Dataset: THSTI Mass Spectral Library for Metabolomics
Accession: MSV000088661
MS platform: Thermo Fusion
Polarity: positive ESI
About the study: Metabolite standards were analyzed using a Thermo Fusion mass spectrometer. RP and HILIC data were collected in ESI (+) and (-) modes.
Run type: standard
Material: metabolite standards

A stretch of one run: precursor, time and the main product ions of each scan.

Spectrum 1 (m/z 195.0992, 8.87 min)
91.9564 / 100
135.0453 / 60
84.9606 / 42
119.9515 / 36
90.9481 / 19
167.0567 / 12
105.9356 / 9
103.9563 / 9
107.0500 / 7
140.9367 / 7
61.9212 / 7

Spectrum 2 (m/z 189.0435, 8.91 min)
84.9600 / 100
169.9571 / 7
103.9216 / 6
182.8786 / 6
70.0960 / 6
81.9389 / 6
69.9735 / 6
66.9232 / 5

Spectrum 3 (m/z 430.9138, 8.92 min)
90.9776 / 100
158.9656 / 21
74.0326 / 17
188.0071 / 16
52.0008 / 16
306.2229 / 16
272.0381 / 16

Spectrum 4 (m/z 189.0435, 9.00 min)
84.9600 / 100
173.5188 / 64
173.5284 / 31
120.3673 / 6
162.5449 / 6
60.0383 / 6
88.0588 / 5
50.4716 / 5
58.6983 / 5
88.4482 / 5
98.2552 / 5
92.3798 / 5
73.5154 / 5
100.7829 / 5

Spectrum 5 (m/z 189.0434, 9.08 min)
84.9600 / 100
136.0511 / 6
88.0793 / 6
72.9807 / 6
101.9347 / 6

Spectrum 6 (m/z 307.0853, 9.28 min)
279.0907 / 100
297.1017 / 42
166.9668 / 5
235.7611 / 5
88.0122 / 4

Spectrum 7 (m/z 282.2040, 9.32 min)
250.1779 / 100
134.0976 / 22
211.1362 / 4
251.1829 / 4

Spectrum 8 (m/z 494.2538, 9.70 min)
80.0502 / 100
119.0865 / 63
135.0817 / 15
437.1939 / 13

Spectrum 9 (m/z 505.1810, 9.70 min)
437.1939 / 100
438.1975 / 11

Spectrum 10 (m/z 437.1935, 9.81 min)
437.1975 / 100
303.1205 / 15
172.9059 / 2
185.1049 / 2
90.9774 / 2
145.0076 / 2
428.9830 / 2
250.8242 / 1
159.8043 / 1
175.0304 / 1
128.0244 / 1

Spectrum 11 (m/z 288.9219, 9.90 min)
90.9769 / 100

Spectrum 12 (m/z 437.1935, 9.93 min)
437.1974 / 100
303.1228 / 14
258.8793 / 3
90.9774 / 3
339.0401 / 2
225.2385 / 2
82.9067 / 2

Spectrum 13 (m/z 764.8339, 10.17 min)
288.9218 / 100
220.9348 / 33
90.9775 / 30
158.9650 / 6
226.9534 / 6
381.7827 / 6
156.9433 / 5
63.9678 / 5
217.1168 / 4

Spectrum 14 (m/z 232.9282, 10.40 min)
173.5264 / 100
173.5168 / 44
84.9600 / 40
158.2705 / 6
118.1969 / 6
55.4566 / 6
61.1964 / 5
76.5992 / 5
136.3743 / 5
100.4979 / 5
62.3492 / 5
90.8646 / 5
135.2841 / 5
55.9397 / 5

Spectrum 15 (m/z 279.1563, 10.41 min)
149.0235 / 100
219.0571 / 76
84.9600 / 30
158.9279 / 25
176.9388 / 20
201.0481 / 16
80.9486 / 15
232.9299 / 13
204.9345 / 6
186.9240 / 6
203.9044 / 5
220.0626 / 4

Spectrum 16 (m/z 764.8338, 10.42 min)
288.9223 / 100
220.9348 / 37
90.9775 / 18
158.9647 / 6

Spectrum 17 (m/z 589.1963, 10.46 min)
589.1973 / 100
90.9772 / 17
385.1821 / 7
220.9354 / 7
495.5380 / 5
362.2795 / 5
160.1528 / 5
310.0928 / 5
275.8494 / 5
74.0487 / 5
572.0121 / 5
514.4822 / 4
441.1227 / 4
85.0002 / 4

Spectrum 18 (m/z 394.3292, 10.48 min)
232.9302 / 100
325.9647 / 95
322.2564 / 92
311.3163 / 80
143.8354 / 79

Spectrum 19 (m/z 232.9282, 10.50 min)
173.5256 / 100
84.9600 / 31
173.5161 / 21
198.9395 / 4
153.6501 / 4
67.4663 / 4
72.6762 / 4
214.5926 / 4

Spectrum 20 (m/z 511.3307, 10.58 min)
203.0229 / 100
343.1795 / 79
185.0123 / 32
221.0336 / 31
325.1686 / 24
90.9775 / 13
361.1932 / 8
217.0395 / 7

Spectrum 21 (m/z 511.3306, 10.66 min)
203.0229 / 100
343.1795 / 85
185.0124 / 35
221.0335 / 28
325.1690 / 20
217.0389 / 9
361.1911 / 8
344.1828 / 6
357.1954 / 6
90.9769 / 5

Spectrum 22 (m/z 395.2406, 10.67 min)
103.1003 / 100
121.9503 / 100
245.7209 / 99
71.9246 / 96
134.0970 / 96

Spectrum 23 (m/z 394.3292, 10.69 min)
322.2540 / 100
116.8537 / 99
53.0419 / 96
130.0660 / 95
113.9189 / 92

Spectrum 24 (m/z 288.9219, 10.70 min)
90.9769 / 100
173.5192 / 53
173.5288 / 18

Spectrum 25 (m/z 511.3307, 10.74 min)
203.0229 / 100
343.1794 / 92
185.0123 / 32
221.0334 / 29
325.1693 / 25
90.9769 / 7
357.1950 / 7
361.1897 / 7
217.0385 / 6
344.1826 / 5

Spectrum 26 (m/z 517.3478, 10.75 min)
449.3604 / 100
90.9775 / 19
450.3684 / 10
309.2048 / 5
367.2853 / 5
90.9744 / 5
491.9319 / 4
54.0772 / 4
100.8647 / 4
100.1017 / 4

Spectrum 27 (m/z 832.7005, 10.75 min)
360.3239 / 100
406.3300 / 65
288.9221 / 33
220.9363 / 11
90.9776 / 10
449.3622 / 5
361.3292 / 4

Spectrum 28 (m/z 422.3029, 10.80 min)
394.2994 / 100
376.2917 / 44
90.9773 / 13
82.9456 / 12
377.2935 / 9
156.9553 / 9
203.7594 / 8
60.9376 / 8
123.9261 / 7
322.3754 / 7
54.0393 / 7
199.1892 / 7

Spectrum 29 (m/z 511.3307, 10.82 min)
203.0229 / 100
343.1795 / 75
185.0125 / 29
221.0333 / 25
325.1687 / 24
90.9775 / 12
357.1980 / 9
217.0397 / 9
361.1932 / 5
220.9358 / 4

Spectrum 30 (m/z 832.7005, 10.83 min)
360.3239 / 100
406.3294 / 51
288.9217 / 27
90.9773 / 12
220.9362 / 6
407.3351 / 6
449.3622 / 4
361.3307 / 4

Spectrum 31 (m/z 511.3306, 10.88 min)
203.0228 / 100
343.1793 / 97
221.0350 / 28
185.0137 / 25
325.1719 / 23
90.9774 / 20
220.9359 / 10
217.0407 / 6
174.9746 / 5
381.2264 / 5
251.8250 / 5
325.1511 / 5
463.3738 / 5
168.9532 / 4

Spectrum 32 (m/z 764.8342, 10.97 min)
288.9221 / 100
220.9346 / 45
90.9775 / 16
158.9655 / 16
119.9679 / 5
226.9524 / 5
90.9746 / 5
191.8208 / 4
431.0033 / 4
699.6363 / 4
184.9733 / 4

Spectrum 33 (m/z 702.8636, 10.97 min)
226.9518 / 100
158.9644 / 54
90.9769 / 42
220.9361 / 6
470.0370 / 5
396.4793 / 4
276.0624 / 4
55.0140 / 4

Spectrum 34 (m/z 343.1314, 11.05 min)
343.1337 / 100
62.0444 / 82
329.0155 / 80
114.0838 / 77
161.1414 / 75
150.9209 / 75
124.9068 / 74
73.9574 / 72
78.9697 / 69
62.0055 / 68
276.3051 / 66
110.9830 / 65
218.8446 / 64
90.9772 / 63

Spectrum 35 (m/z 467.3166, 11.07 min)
90.9774 / 100
394.3013 / 78
80.9485 / 73
179.1317 / 59
144.9226 / 58
464.7320 / 55
278.9642 / 50
114.8846 / 49
238.0881 / 48
83.8772 / 48
73.0513 / 47

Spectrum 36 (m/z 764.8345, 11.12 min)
288.9221 / 100
220.9350 / 52
90.9774 / 13
158.9650 / 6
558.4116 / 6
210.2629 / 6
310.9077 / 5
226.9531 / 5
622.5851 / 5
392.0884 / 5
296.2268 / 5
84.0592 / 5
105.0826 / 4
223.8749 / 4

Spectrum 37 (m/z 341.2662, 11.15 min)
341.2658 / 100
90.9774 / 68
88.0765 / 61
80.9484 / 16
249.1114 / 11
102.0919 / 11
71.0432 / 10
50.0254 / 9
118.8873 / 9

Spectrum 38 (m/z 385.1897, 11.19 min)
217.0386 / 100
235.0493 / 30
199.0281 / 20
185.0136 / 10
203.0246 / 9
231.0551 / 5

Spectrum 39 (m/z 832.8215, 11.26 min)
288.9224 / 100
220.9364 / 31
90.9775 / 20
226.9532 / 7
801.0643 / 5
417.8027 / 5
208.7746 / 4
209.7786 / 4
473.6655 / 4
88.0336 / 4
107.0518 / 4

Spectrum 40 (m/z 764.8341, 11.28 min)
288.9223 / 100
220.9351 / 32
90.9774 / 15
158.9651 / 8
617.1285 / 5
418.7961 / 4
644.1232 / 4
527.0964 / 4
724.2051 / 4

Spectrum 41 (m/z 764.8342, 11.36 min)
288.9222 / 100
220.9350 / 53
90.9773 / 15
158.9651 / 8
226.9516 / 6
564.7571 / 6
382.9026 / 6
350.8952 / 6
384.2036 / 5
324.2351 / 5
379.4607 / 5
596.0287 / 5
280.1518 / 5
272.0041 / 5

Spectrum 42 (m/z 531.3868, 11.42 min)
531.3875 / 100
59.0427 / 4
90.9773 / 1
298.7579 / 1
314.0383 / 1
341.7492 / 1
59.0442 / 1
314.7111 / 1
354.7202 / 1

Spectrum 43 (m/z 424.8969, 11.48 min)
90.9769 / 100
220.9344 / 36
357.1503 / 16
396.3090 / 13
378.2971 / 4

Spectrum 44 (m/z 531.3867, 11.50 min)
531.3875 / 100
59.0426 / 4
503.1388 / 1
513.3300 / 1
318.7495 / 1
436.0322 / 1
378.3460 / 1
268.3108 / 1
260.2553 / 1

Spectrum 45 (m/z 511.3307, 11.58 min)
203.0228 / 100
343.1796 / 80
221.0348 / 27
325.1723 / 22
185.0139 / 22
90.9773 / 12
220.9356 / 9
357.1970 / 7
217.0386 / 6
434.7468 / 6
243.2657 / 6
117.1074 / 6
237.1421 / 6
78.9725 / 6

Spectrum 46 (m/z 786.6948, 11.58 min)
449.3601 / 100
670.8812 / 6
188.9514 / 5
692.4790 / 5
450.3663 / 5
505.5248 / 5
79.0767 / 4
167.9976 / 4
716.2470 / 4

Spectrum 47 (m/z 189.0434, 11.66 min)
84.9600 / 100
102.9708 / 11
92.9502 / 8
148.1355 / 5
141.0007 / 5
63.0301 / 4
99.0732 / 4
172.1013 / 4

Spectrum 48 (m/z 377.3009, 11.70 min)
173.5250 / 100
173.5158 / 17
232.9291 / 11
59.3744 / 7
90.2273 / 6
167.3176 / 6
85.3945 / 6
82.1897 / 6
174.8192 / 6
50.9084 / 5

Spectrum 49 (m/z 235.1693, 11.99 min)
84.9604 / 100
179.1081 / 29
147.0338 / 25
115.0077 / 17
175.0296 / 14
129.0227 / 14

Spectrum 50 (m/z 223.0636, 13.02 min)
173.5190 / 100
216.5940 / 22
78.8694 / 22
63.3031 / 22
88.7701 / 20
141.2534 / 19
84.5792 / 19
78.1508 / 19
90.1990 / 19
97.3296 / 17
98.5922 / 17
118.4418 / 17
57.3582 / 17
84.9178 / 17

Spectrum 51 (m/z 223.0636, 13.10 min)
95.0286 / 100
84.8685 / 96
209.0129 / 93
132.1704 / 90
76.8890 / 86

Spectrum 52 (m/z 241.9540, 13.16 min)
169.9329 / 100
196.9216 / 6
101.8885 / 6
121.0145 / 6
228.0401 / 5
52.0112 / 5

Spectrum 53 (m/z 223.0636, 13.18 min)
209.0132 / 100
182.1194 / 93
119.9570 / 91
109.0660 / 89
79.0421 / 89
104.0885 / 88
62.9745 / 87
134.9175 / 81

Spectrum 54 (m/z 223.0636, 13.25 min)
209.0127 / 100
138.1579 / 89
131.9878 / 73
58.9575 / 70
169.8096 / 66
85.0861 / 64

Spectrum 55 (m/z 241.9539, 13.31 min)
169.9331 / 100
196.9212 / 8
147.0635 / 6
183.9137 / 5
218.0680 / 5
125.9222 / 5
97.0297 / 5
173.9325 / 5
210.1135 / 5
175.2270 / 5

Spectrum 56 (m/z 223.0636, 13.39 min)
131.9878 / 100
209.0125 / 99
163.1205 / 75
58.9891 / 62

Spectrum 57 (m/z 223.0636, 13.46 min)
91.9561 / 100
90.9486 / 92
149.0244 / 88
209.0131 / 87
82.8669 / 83
83.0778 / 82
132.1597 / 81
169.9351 / 80
89.9670 / 75

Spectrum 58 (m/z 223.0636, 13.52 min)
209.0130 / 100
211.8935 / 62
131.9876 / 57
56.0196 / 56
54.0059 / 44

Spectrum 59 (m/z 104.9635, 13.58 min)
91.0582 / 100
95.0167 / 17
96.9960 / 16
81.0010 / 15
90.9485 / 14
95.0498 / 9

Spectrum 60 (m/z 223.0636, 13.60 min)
209.0131 / 100
156.0498 / 50
108.0654 / 46
128.1310 / 46
170.9291 / 46
60.0336 / 41

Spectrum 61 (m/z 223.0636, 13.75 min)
209.0130 / 100
61.0721 / 31
156.9550 / 31
82.0799 / 29
221.0204 / 28

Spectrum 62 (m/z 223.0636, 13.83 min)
209.0129 / 100
144.0131 / 61
162.0068 / 61
119.0942 / 51

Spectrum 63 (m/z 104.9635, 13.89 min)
91.0576 / 100
96.9960 / 25
81.0010 / 21
90.9485 / 18
95.0168 / 16
93.0373 / 5
95.0498 / 4

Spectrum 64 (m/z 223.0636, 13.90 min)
209.0130 / 100
183.9419 / 58
93.0912 / 49
108.8971 / 48
148.1290 / 48

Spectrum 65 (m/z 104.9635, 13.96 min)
91.0582 / 100
96.9960 / 21
95.0163 / 19
81.0010 / 18
90.9486 / 13
93.0375 / 12
95.0500 / 10

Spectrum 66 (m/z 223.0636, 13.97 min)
173.5243 / 100
209.0121 / 17
109.7546 / 10
85.3689 / 9
91.0737 / 9
62.7511 / 9
60.1270 / 8
83.3631 / 8
102.2165 / 8
83.2175 / 8
145.1978 / 8
60.5118 / 8
50.5448 / 8
58.3162 / 7
